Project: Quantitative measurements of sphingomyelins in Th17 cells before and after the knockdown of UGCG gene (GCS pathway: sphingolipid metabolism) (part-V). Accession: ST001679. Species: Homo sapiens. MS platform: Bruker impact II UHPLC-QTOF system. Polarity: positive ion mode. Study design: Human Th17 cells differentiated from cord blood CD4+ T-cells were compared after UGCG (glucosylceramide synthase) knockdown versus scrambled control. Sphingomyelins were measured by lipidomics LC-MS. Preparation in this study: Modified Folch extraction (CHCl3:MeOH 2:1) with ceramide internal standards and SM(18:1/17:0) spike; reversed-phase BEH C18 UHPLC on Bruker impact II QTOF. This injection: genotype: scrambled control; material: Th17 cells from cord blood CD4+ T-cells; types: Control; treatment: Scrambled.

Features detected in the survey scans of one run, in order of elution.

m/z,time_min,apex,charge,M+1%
654.439,2.90,2.0e3,-,-
344.224,2.90,1.7e3,-,-
595.370,2.91,4.4e3,2,75
702.496,2.91,1.1e3,1,54
341.314,2.92,3.4e3,1,22
610.413,2.92,1.7e3,1,43
542.423,2.92,9.6e2,-,-
573.356,2.92,4.5e3,2,76
325.319,2.92,4.1e3,1,25
618.386,2.92,1.4e3,-,-
658.470,2.92,1.4e3,1,43
551.343,2.93,4.5e3,2,58
258.241,2.93,2.3e3,-,-
614.444,2.93,1.8e3,-,-
1040.620,2.93,1.5e3,1,73
566.387,2.93,1.2e3,1,47
293.245,2.93,1.1e3,-,-
1084.642,2.93,1.0e3,1,62
529.330,2.94,3.9e3,2,68
570.418,2.94,2.9e3,1,35
452.275,2.94,1.4e3,1,29
410.301,2.94,1.4e3,1,31
349.141,2.94,1.3e3,-,-
280.223,2.94,1.2e3,-,-
502.290,2.95,1.6e3,-,-
282.046,2.95,9.9e2,-,-
245.173,2.96,4.5e3,1,23
309.201,2.96,4.0e3,1,26
952.570,2.96,2.7e3,1,67
507.319,2.96,2.4e3,2,76
996.595,2.96,2.3e3,1,64
549.412,2.96,2.0e3,2,61
315.172,2.96,1.5e3,-,-
491.321,2.96,1.2e3,-,-
377.094,2.96,1.1e3,-,-
485.304,2.96,1.0e3,2,85
615.449,2.96,9.8e2,-,-
287.220,2.97,1.0e4,1,22
325.175,2.97,4.2e3,1,23
526.392,2.97,3.9e3,1,29
